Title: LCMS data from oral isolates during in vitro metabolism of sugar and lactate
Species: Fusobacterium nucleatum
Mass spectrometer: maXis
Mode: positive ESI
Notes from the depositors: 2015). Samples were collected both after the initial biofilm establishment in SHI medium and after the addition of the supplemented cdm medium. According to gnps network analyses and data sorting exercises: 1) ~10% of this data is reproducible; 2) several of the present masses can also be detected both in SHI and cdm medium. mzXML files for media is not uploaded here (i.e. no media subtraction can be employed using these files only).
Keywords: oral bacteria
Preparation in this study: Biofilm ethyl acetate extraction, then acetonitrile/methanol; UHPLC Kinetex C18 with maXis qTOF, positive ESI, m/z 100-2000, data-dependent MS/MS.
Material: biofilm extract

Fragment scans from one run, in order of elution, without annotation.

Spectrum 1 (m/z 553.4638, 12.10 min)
553.4570/100
550.6229/11
282.2800/9
252.2708/8
419.1811/7
518.4838/7
536.5012/7
405.1614/7
226.9507/7
392.8264/7
255.1777/6
225.1673/6
264.2653/6
247.2292/6
438.8631/6
268.0558/5
370.7912/5
550.3159/5

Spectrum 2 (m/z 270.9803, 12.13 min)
119.0861/100
163.1502/11
177.1601/10
158.9577/9
107.0876/9
187.1489/9
243.2153/8
105.0686/8
157.1063/8
159.1108/8
215.1723/8
147.1177/8
191.1807/8
249.0444/8
269.2205/8
120.0865/8
117.0730/7
189.1663/7

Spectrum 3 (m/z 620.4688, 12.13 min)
540.0057/100
475.9893/71
393.9690/62
477.9900/50
558.0118/46
331.9542/39
455.9899/36
333.9541/30
413.9783/30
351.9547/29
289.9421/23
541.0068/23
354.9542/21
411.9832/21
415.9741/19
291.9375/19
247.9389/18
620.4706/17

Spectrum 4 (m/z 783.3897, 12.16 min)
184.0739/100
783.3816/16
156.1398/15
172.1192/12
781.5598/11
144.0799/10
684.7241/10
702.5446/9
728.2914/9
124.9991/8
116.0538/8
216.9535/8
189.1224/8
477.3094/7
156.1622/7
186.0776/7
495.5590/7
464.1403/7

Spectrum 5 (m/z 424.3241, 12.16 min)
383.2150/100
424.3241/32
384.2179/29
172.1166/25
385.2111/23
137.1376/15
239.1786/14
183.0979/12
367.2777/12
174.1325/11
359.1950/11
133.1032/10
206.8751/10
422.3693/10
271.2159/9
404.3726/9
196.1686/9
357.0897/9

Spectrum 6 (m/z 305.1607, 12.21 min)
305.1569/100
300.2897/13
233.1291/11
191.1392/11
174.1350/10
175.0212/10
187.1432/10
202.8756/10
192.9097/9
121.0172/9
216.8507/9
107.0813/9
303.2248/8
218.9512/7
271.2288/7
223.1707/7
245.2240/6
173.1286/6

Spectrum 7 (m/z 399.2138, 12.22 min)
399.2108/100
172.1128/13
240.2673/4
283.2729/4
346.9818/3
368.0026/3
352.3069/3
201.0514/3
312.9532/3
397.2406/3
351.0008/3
373.9748/3
368.1477/3
360.1725/3
186.0993/2
188.1165/2
307.2060/2
337.2091/2

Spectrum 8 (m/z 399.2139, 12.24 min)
399.2108/100
172.1157/11
240.2661/11
130.0629/6
210.0944/5
377.2147/4
368.1592/4
99.0655/4
173.1209/4
381.2686/3
117.9630/3
330.9091/3
105.0726/3
162.9188/3
346.8002/3
375.7010/3
185.0718/3
149.9822/3

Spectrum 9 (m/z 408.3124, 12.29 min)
250.1775/100
221.1751/59
266.1720/38
236.1617/25
251.1801/25
406.2930/19
222.1795/15
264.2752/15
136.0741/14
363.3059/14
362.2959/14
237.1686/13
150.0884/11
206.1515/10
184.0733/9
220.1681/8
164.1015/8
249.1619/7

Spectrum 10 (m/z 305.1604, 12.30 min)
305.1573/100
121.1005/9
175.1488/8
143.0854/8
161.1303/8
167.1165/8
271.2355/8
167.9924/7
269.2318/6
164.0843/6
222.9747/6

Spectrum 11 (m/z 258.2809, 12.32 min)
198.1190/100
159.1332/82
219.1900/82
99.9867/77
173.1491/75
184.9120/74
160.1441/72
217.1499/68
220.0925/66
239.2370/62
215.8848/43

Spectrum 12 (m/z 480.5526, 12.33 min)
439.1323/100
480.5477/68
441.1314/65
116.0519/34
442.1257/33
204.0859/21
440.1309/18
172.1151/18
477.3292/16
167.9950/15
477.3746/14
285.0263/13
117.0594/12
173.1124/12
427.3245/12
438.5170/12
296.0287/11
135.0018/11

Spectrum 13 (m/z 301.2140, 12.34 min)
258.2499/100
259.2550/72
241.2391/44
276.2617/27
117.0905/26
240.2400/25
299.1772/24
269.1910/24
123.1150/21
200.1046/21
275.2585/20
132.1177/19
182.1621/19
256.2375/18
137.1307/17
287.1661/17
199.1176/17
255.0951/17

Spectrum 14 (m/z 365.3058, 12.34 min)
365.3023/100
189.0595/5
229.1688/5
119.0941/5
126.9693/4
231.0949/4
131.0015/4
292.0192/4
358.2566/4
334.2375/4
151.1472/3
257.2324/3
161.1380/3
343.1852/3
363.3220/3
288.3578/3
277.1377/3
299.1566/3

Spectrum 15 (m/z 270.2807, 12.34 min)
270.2782/100
131.0858/16
119.0832/15
227.1847/15
145.0970/15
149.1305/13
141.0715/11
159.0756/11
212.2047/11
117.9328/10
169.0932/9
183.0549/9
225.2301/9
210.1513/9
135.1175/8
105.0707/8

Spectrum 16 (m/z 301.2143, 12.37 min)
301.2110/100
258.2511/61
240.2399/24
257.2491/24
299.1599/16
110.1093/14
138.1416/12
259.2512/12
104.0775/11
168.1525/9
241.2360/9
107.0855/9
159.1358/9
172.1241/7
140.9841/7
224.0340/7
265.0666/7
268.2547/7

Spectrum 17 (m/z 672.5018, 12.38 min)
325.2736/100
348.2313/59
672.4964/51
297.2420/38
532.4781/24
348.2881/23
298.2455/20
349.2266/19
670.4969/18
535.4999/17
531.4755/16
604.5250/15
278.2885/15
605.5328/14
294.2702/13
379.2623/13
291.2511/13
656.4937/13

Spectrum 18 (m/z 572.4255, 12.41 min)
217.1334/100
218.1353/42
132.0430/24
161.0690/23
147.0555/19
215.1182/15
437.1699/12
234.9469/10
415.4975/10
238.1148/9
226.9596/9
162.0694/8
554.4003/8
267.1703/7
522.3430/7
177.0942/7
441.8616/7
135.0689/7

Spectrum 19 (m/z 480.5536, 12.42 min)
439.1330/100
441.1326/40
480.5505/32
442.1347/19
440.1328/15
172.1166/14
116.0534/12
443.1280/10
285.0277/8
385.0669/8
243.1996/7
170.9641/7
242.9886/7
463.2788/6
288.0198/6
289.1761/6
109.0987/6
442.7029/6

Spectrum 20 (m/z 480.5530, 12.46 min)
439.1336/100
441.1322/55
440.1347/30
116.0528/22
204.0823/15
313.2140/11
478.3404/11
442.1340/10
172.1119/10
354.1624/9
478.4015/9
255.9915/9
140.1438/9
285.0299/9
161.1279/9
435.2393/9
271.1701/8
438.1089/8

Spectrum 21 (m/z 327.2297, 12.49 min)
327.2266/100
286.3119/15
167.1424/8
121.1028/8
185.1478/7
232.8561/7
325.1675/6
312.2253/6
283.2608/6
123.1150/6
213.1861/6
265.2547/6
286.0106/6
153.1208/6
287.3132/6
126.9783/5
205.2013/5
213.2294/5

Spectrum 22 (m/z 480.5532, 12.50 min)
439.1318/100
441.1283/72
480.5486/62
440.1343/33
172.1156/21
478.4410/11
442.1329/11
424.1346/9
116.0536/9
328.1746/9
461.3152/9
274.1146/8
253.9902/8
439.2721/8
478.7370/8
227.2357/8
285.0204/7
377.0798/7

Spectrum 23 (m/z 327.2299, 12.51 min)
327.2261/100
265.2534/17
325.3360/13
154.1345/12
248.2431/10
266.2527/10
284.2770/7
247.2354/7
200.8710/7
110.1092/7
153.1292/6
124.1262/6
286.3105/6
267.2616/6
325.2466/6
325.2749/6
148.0291/5
139.1140/5

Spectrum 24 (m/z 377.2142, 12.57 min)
172.1160/100
116.0518/24
174.1148/13
173.1168/9
375.2733/4
115.8928/4
175.1110/4
211.2086/4
267.0859/4
336.1906/4
375.3271/4
226.9538/3
117.9652/3
375.2435/3
236.1964/3
267.2778/3
375.1422/3
171.0007/3

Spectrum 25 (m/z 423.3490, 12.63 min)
423.3427/100
184.0687/24
288.9186/22
403.7640/16
270.9796/16
253.1562/14
159.1155/13
384.9142/13
398.3993/12
264.2656/12
371.2546/12
380.2507/12
200.8594/12
286.3063/12
203.1789/11
210.1163/11
350.1992/11
184.8888/11

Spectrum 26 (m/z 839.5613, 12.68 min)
415.1866/100
447.3557/88
184.0719/40
172.1160/33
448.3595/29
836.6672/26
835.6622/20
416.1885/16
417.1849/15
837.6749/15
653.6028/15
654.6122/14
418.1780/10
116.0527/9
778.6095/9
652.6018/7
419.1867/7
226.9495/6

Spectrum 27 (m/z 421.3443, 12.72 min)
421.3403/100
254.2418/16
310.3082/11
172.1128/10
400.0885/10
371.2362/8
204.0938/8
184.0815/7
226.9538/7
293.3097/7
382.0855/7
419.2571/7
405.3540/7
363.2956/6
311.3126/6
175.0899/6
124.9970/6
158.9678/6

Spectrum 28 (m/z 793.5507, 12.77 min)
725.5560/100
542.4895/90
726.5538/86
793.5438/43
146.9816/42
543.4923/34
184.0719/24
544.4837/18
666.4783/17
790.6236/16
336.2046/14
128.9570/12
521.3787/11
734.3615/11
290.9519/11
582.8670/11
441.9072/10
655.5989/10

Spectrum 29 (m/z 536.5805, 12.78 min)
284.2932/100
283.2773/79
282.2785/77
216.9269/56
298.3525/50
173.0782/47
370.7371/46
219.0601/45
184.0766/43
299.3064/43
534.5529/43
194.1888/43
495.2710/42
518.5378/42
488.3594/41
129.9828/39
265.2023/39
281.2868/39

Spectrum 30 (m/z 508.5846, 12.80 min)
508.5805/100
506.4879/17
467.4862/17
418.8184/13
256.2947/13
271.3175/12
440.3151/12
270.3098/11
197.0308/10
238.9108/10
454.3015/10
327.2304/10
465.1955/10
162.9467/10
282.2765/10
491.4124/10
346.8150/9
353.9189/9

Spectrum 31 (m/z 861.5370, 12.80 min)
725.5543/100
666.4767/37
542.4894/29
857.6832/24
726.5562/23
543.4883/20
727.5677/19
175.9625/17
158.9576/14
667.4816/14
668.5518/13
793.5275/13
859.5197/12
366.1382/12
668.4769/12
602.9240/12
477.3137/11
721.8071/11

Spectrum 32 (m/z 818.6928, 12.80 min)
184.0737/100
815.6959/22
185.0770/18
814.6791/14
816.6936/11
186.0780/5
542.4902/4
814.5820/4
124.9972/4
150.1249/4
380.4297/4
226.9476/4
325.0201/4
326.9424/4
494.5521/4
534.6500/4
800.8323/4
722.7217/3

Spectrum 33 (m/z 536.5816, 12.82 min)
536.5778/100
282.2778/20
505.3047/11
285.2905/10
371.2718/10
245.9665/10
280.8940/10
533.5323/10
534.4985/10
134.9995/10
284.2896/10
199.0557/10
237.0258/9
264.2710/9
497.2665/9
360.1612/9
261.1475/9
381.3347/9

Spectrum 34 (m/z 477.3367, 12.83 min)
477.3346/100
475.3197/31
475.4112/9
227.0555/8
107.0525/8
337.2823/8
474.1103/8
149.1377/7
167.0677/7
272.9754/7
116.0471/7
259.1606/7
242.2849/7
172.1084/6
226.9536/6
411.2004/6
433.3521/6
212.9764/6

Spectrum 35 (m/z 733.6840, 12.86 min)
378.3332/100
184.0741/39
379.3352/25
591.5670/22
589.5507/21
731.4837/12
730.9680/10
590.5582/10
592.5650/9
730.5598/8
730.4708/8
217.1047/7
731.5947/7
376.9986/7
730.5118/7
506.1332/6
731.9703/6
378.2924/6

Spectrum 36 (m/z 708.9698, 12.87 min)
184.0740/100
705.5804/68
708.9636/54
185.0744/30
186.0781/25
706.5754/20
706.6304/13
173.0779/13
356.3528/13
141.1614/11
124.9992/10
189.1307/9
397.1895/9
501.2379/9
633.4175/9
370.9179/9
704.5665/8
331.1847/8

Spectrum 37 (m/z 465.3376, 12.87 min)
465.3324/100
463.3223/17
423.2986/14
330.9312/13
201.8652/13
462.4170/13
312.3167/12
268.9659/12
135.0089/12
307.2691/11
435.3102/10
343.8087/10
426.1204/10
262.9390/9
226.9508/9
381.3506/9
216.1044/9
444.3294/9

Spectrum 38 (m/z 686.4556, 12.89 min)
686.4493/100
150.1280/27
683.5038/20
184.0703/20
217.1048/15
601.1959/15
212.9214/14
684.4429/14
428.2510/13
121.0962/12
682.4974/12
615.3168/12
203.0658/11
416.9107/11
343.8862/11
185.0936/11
200.9472/11
549.4829/11

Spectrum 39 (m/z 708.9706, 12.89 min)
184.0734/100
705.5819/28
185.0762/17
186.0753/13
708.9628/12
226.9523/10
706.5903/10
570.0814/7
472.1281/7
368.8663/7
396.4520/7
136.1072/7
173.0796/7
567.5184/6
667.4691/6
187.0835/6
397.2528/6
301.8821/6

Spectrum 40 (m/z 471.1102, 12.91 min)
172.1153/100
431.1625/61
116.0531/49
200.9530/29
432.1641/26
433.1560/23
404.9171/22
447.8011/18
174.1181/16
422.2999/15
270.0177/15
117.0581/14
152.1569/14
240.2324/13
118.0473/13
147.0694/13
173.0784/13
223.1412/12

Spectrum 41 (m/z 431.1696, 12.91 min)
227.0771/100
431.1657/91
172.1152/31
245.0874/15
226.9507/10
228.0794/7
204.0887/6
166.0841/5
229.0770/4
116.0519/4
421.2863/4
177.1499/3
121.0825/3
227.1426/3
173.1218/3
369.2600/3
136.1164/2
307.2271/2

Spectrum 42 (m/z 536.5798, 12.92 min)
536.5747/100
284.2922/12
264.2718/9
118.0733/8
172.1163/8
446.7909/7
172.1685/7
130.1587/7
265.2684/7
193.9922/6
217.1735/6
282.2782/6
270.3252/6
497.3777/6
131.1587/6
200.9556/6
256.2661/6
299.2976/6

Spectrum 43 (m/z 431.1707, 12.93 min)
227.0763/100
172.1145/32
116.0536/20
245.0883/12
229.0734/11
228.0815/7
226.9503/7
173.1187/5
117.0544/4
425.7872/3
206.0886/3
118.0473/3
301.1423/3
174.1100/3
280.0640/3
362.9311/3
429.2025/3
166.0859/3

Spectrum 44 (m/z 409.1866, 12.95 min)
172.1156/100
204.0887/23
116.0526/17
184.0715/17
173.1212/10
264.2684/6
128.1426/5
174.1089/5
205.0870/3
206.0871/3
124.0374/3
118.0667/3
368.3807/2
371.2547/2
314.2431/2
170.0493/2
117.0624/2
391.3878/2

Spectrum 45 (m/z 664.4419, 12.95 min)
664.4377/100
662.4590/21
662.8571/14
563.5139/13
287.9691/13
662.6393/13
320.8535/12
179.9740/12
200.9466/12
521.4972/11
626.4041/11
526.4308/11
123.0950/10
395.8931/10
530.8647/10
538.3929/10
147.1224/10
252.2611/10

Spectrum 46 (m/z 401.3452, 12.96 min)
401.3405/100
159.1171/15
184.0740/13
175.1118/12
123.1150/10
143.0855/10
302.1656/8
132.9907/8
303.1662/8
380.2475/8
191.1449/8
275.2359/7
165.1670/7
380.7521/7
178.1340/7
149.0916/7
161.0957/7
163.1145/7

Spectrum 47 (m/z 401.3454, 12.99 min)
184.0753/100
285.2571/89
380.2476/74
372.2453/71
135.1222/67
380.2748/67
314.6670/66
335.2352/63
149.0965/62
216.1834/62
175.1505/58
283.2708/58
239.0310/58
398.2531/57
161.1380/56
389.2607/55
264.2719/52
252.1792/49

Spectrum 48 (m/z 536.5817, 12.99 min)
536.5798/100
284.2957/41
264.2672/23
534.5009/15
335.8805/13
533.0732/13
282.2805/13
380.2787/13
161.1684/12
534.6091/12
309.3378/11
495.3206/11
205.1956/11
254.2504/11
371.1019/11
270.9704/10
241.2268/10
337.0231/10

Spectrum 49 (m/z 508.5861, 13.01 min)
508.5802/100
506.2312/30
506.4623/18
209.9494/11
173.0743/10
470.1237/10
505.3275/10
116.0525/10
459.3167/10
295.1769/10
302.1588/10
286.0374/9
434.7746/9
505.4482/9
435.3100/9
463.2405/9
464.8954/9
264.2734/9

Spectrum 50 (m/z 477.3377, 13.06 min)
477.3312/100
475.3257/63
229.2018/18
435.2724/15
475.0930/14
217.1070/12
474.3254/11
261.1347/11
475.4092/10
256.1768/9
173.0810/9
195.9624/9
462.3412/9
463.3131/9
146.1007/9
116.0514/8
163.1297/8
204.0908/8

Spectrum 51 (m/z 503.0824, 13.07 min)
172.1157/100
116.0532/20
173.1186/14
503.0760/13
118.0467/6
174.1132/4
117.0536/3
501.3311/3
461.3363/2
462.3471/2
279.1291/2
301.8924/2
170.1014/1
172.0484/1
500.5150/1
449.2975/1
175.1148/1
225.1405/1

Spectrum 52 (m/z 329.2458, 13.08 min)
329.2411/100
286.2851/18
260.1196/9
289.2541/9
155.0848/9
327.3350/9
261.1254/8
151.1447/7
285.2907/7
130.0647/7
310.3045/7
290.8946/6
268.2678/6
287.2869/6
327.2321/6
313.1507/5
314.1446/5
272.2396/5

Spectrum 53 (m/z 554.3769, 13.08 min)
554.3710/100
551.6283/12
511.3864/8
552.5438/8
552.4451/6
298.3619/6
551.8964/6
295.0026/6
552.6342/6
506.5585/6
229.1176/5
302.1484/5
311.3009/5
137.1353/5
177.1049/5
457.4334/5
496.4062/5
195.1026/5

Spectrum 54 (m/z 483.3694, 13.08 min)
483.3682/100
481.5529/30
480.5499/24
481.3567/22
445.3577/10
163.1527/9
376.3033/9
173.0837/8
350.2036/8
395.1691/8
228.2237/7
381.3155/7
135.0042/7
443.3207/7
481.3131/7
254.2471/7
240.0968/7
188.0320/7

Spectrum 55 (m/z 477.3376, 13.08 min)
477.3325/100
475.3188/79
173.0811/19
270.9768/16
475.0994/13
462.4099/13
137.1143/11
421.3313/10
135.0088/10
281.0976/10
475.4308/10
217.0988/9
461.3064/9
229.1989/9
149.1329/8
377.3116/8
474.2901/8
348.2065/8

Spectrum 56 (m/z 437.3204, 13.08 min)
437.3181/100
217.1061/19
435.3873/14
169.0000/14
435.2733/13
310.3141/11
172.1268/11
332.2938/11
421.8421/10
191.1779/10
338.3615/10
355.3170/10
95.0833/9
299.2874/9
121.1027/9
313.2845/9
419.2994/9
403.3409/8

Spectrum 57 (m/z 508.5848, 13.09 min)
508.5836/100
172.1155/52
116.0536/14
135.0042/13
506.0771/12
173.1169/11
174.1133/11
503.0841/10
319.1331/9
226.9478/9
215.1049/8
469.3489/8
270.9768/8
465.3285/8
447.3380/7
371.9266/7
445.8198/7
474.2839/7

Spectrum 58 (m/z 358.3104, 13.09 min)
358.3092/100
287.1593/30
180.1772/27
162.9926/26
232.9806/25
333.1469/22
102.0913/22
160.1089/22
277.2702/22
356.2742/22
190.9001/21
268.3036/21
339.2260/21
315.2284/20
295.2966/15
310.3080/11

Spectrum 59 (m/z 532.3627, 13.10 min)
532.3570/100
530.3103/6
530.4157/6
278.1689/6
189.1360/5
489.1035/5
530.3812/5
493.3280/5
205.0529/4
270.9734/4
190.9275/4
491.2802/4
464.2346/4
514.4633/4
260.0745/4
329.2458/4
136.1187/4
415.7816/4

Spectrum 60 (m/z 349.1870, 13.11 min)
349.1853/100
184.0735/19
318.1324/7
265.8869/7
156.1398/7
264.2183/6
347.1932/6
333.1467/6
131.0880/6
311.2376/6
332.9905/6
238.9140/5
301.2080/5
264.2704/5
290.1482/5
346.1409/3

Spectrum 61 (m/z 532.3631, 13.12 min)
532.3585/100
530.4252/11
530.4628/11
394.8844/10
529.4303/8
530.0037/8
109.1050/7
488.7958/7
392.9332/6
284.2966/6
473.3916/6
172.1138/6
395.2285/6
226.9520/6
529.5319/6
261.0738/6
295.1497/6
360.2144/6

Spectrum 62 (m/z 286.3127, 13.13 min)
286.3119/100
158.9602/12
216.9273/10
268.2959/9
115.0545/9
149.1305/9
159.1158/9
178.1181/8
133.0849/8
284.2396/8
217.1032/7
284.3033/7
180.1478/7
218.9133/6
271.2390/6
269.2173/5

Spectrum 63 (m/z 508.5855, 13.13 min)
508.5812/100
270.3188/7
506.3498/6
173.1178/6
471.3500/5
242.2882/5
492.5493/5
173.0969/5
214.2535/4
215.0816/4
465.3161/4
280.2042/4
232.9503/4
254.2885/4
305.1413/4
371.1633/4
405.3940/4
473.4046/4

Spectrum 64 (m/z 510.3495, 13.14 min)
508.5802/100
510.3438/80
507.3680/7
508.2598/5
471.3614/5
343.7422/5
254.2471/4
325.6988/4
191.1449/4
338.3396/4
137.1260/4
306.8993/4
381.3310/4
342.1795/4
468.3475/4
446.3284/4
508.1633/4
218.1630/4

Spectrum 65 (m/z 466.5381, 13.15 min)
466.5349/100
464.4175/12
242.2801/7
184.0715/6
464.3495/6
405.2857/6
356.2291/6
424.1998/6
173.0706/5
270.3187/5
271.3078/5
425.2908/5
463.4033/5
158.9677/5
425.3523/5
328.8996/5
399.1312/5
463.3519/5

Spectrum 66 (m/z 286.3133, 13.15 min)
286.3095/100
273.1433/22
284.2496/19
268.2743/18
130.0988/18
217.1019/17
215.1925/16
165.1185/15
246.0978/13
268.3004/13
284.0751/13
158.9602/12
274.1639/11
284.2922/10
248.8968/10
244.1441/9
217.1236/9
231.8671/8

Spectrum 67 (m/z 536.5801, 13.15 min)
536.5778/100
284.2949/20
264.2691/19
534.0936/11
265.2700/11
242.8398/11
265.9552/11
380.2747/11
456.4719/9
533.3948/9
402.1627/9
510.3145/9
200.9585/9
283.2821/9
331.9927/9
493.3301/8
131.0812/8
312.3151/8

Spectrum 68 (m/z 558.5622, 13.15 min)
226.9521/100
256.2678/66
123.0797/62
213.1566/62
133.0435/61
137.1120/60
556.3047/59
150.1267/57
432.8677/55
290.1653/53
376.3303/53
191.1229/52
448.2730/52
303.2321/51
362.9314/50
281.0709/49
424.3473/48
489.3502/48

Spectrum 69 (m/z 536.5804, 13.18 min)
536.5782/100
264.2696/18
194.0060/12
386.2745/12
361.2006/11
113.0671/11
200.9471/11
469.3641/11
399.2979/11
520.9611/10
284.3232/10
299.3147/10
501.2953/10
534.4291/10
424.3347/10
336.9221/10
354.3682/10
116.1028/9

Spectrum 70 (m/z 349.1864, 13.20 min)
349.1825/100
184.0742/16
264.2695/5
347.1637/4
164.1430/3
335.1696/3
212.9562/3
265.2725/3
265.9714/3
274.2562/3
311.2377/2
264.9176/2
336.1540/2

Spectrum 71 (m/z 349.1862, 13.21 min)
349.1841/100
184.0750/13
264.2697/12
246.2289/7
347.1443/7
283.2271/7
347.0266/6
280.8908/5
208.1998/5
309.2055/5
283.2841/4
347.2820/4
306.2512/4
185.0719/3
219.0900/3
225.8697/3
236.9004/3

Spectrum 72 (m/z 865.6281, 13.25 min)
495.2990/100
393.2951/49
496.3041/30
394.3009/20
497.3048/7
494.5639/7
184.0753/5
226.9498/5
477.3356/5
515.3109/4
495.5673/4
478.3307/3
493.4529/3
505.1528/3
150.1282/3
375.2461/3
275.9263/3
347.7831/3

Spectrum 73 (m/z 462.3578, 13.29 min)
462.3542/100
460.3291/6
453.3175/5
136.0071/5
226.9548/5
265.9580/5
158.9641/5
323.2820/5
177.0676/4
403.1245/4
393.3011/4
200.9497/4
326.8990/4
260.9480/3
266.9066/3
346.7999/3
377.9259/3
166.0853/3

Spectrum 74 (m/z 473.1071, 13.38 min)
471.1056/100
473.1029/95
116.0517/44
172.1149/23
471.3257/22
471.2482/16
135.0082/15
200.9514/12
286.0375/11
336.9222/11
153.1232/10
430.1352/10
457.3143/9
133.9887/9
461.8110/9
129.9876/9
266.9699/9
471.4926/9
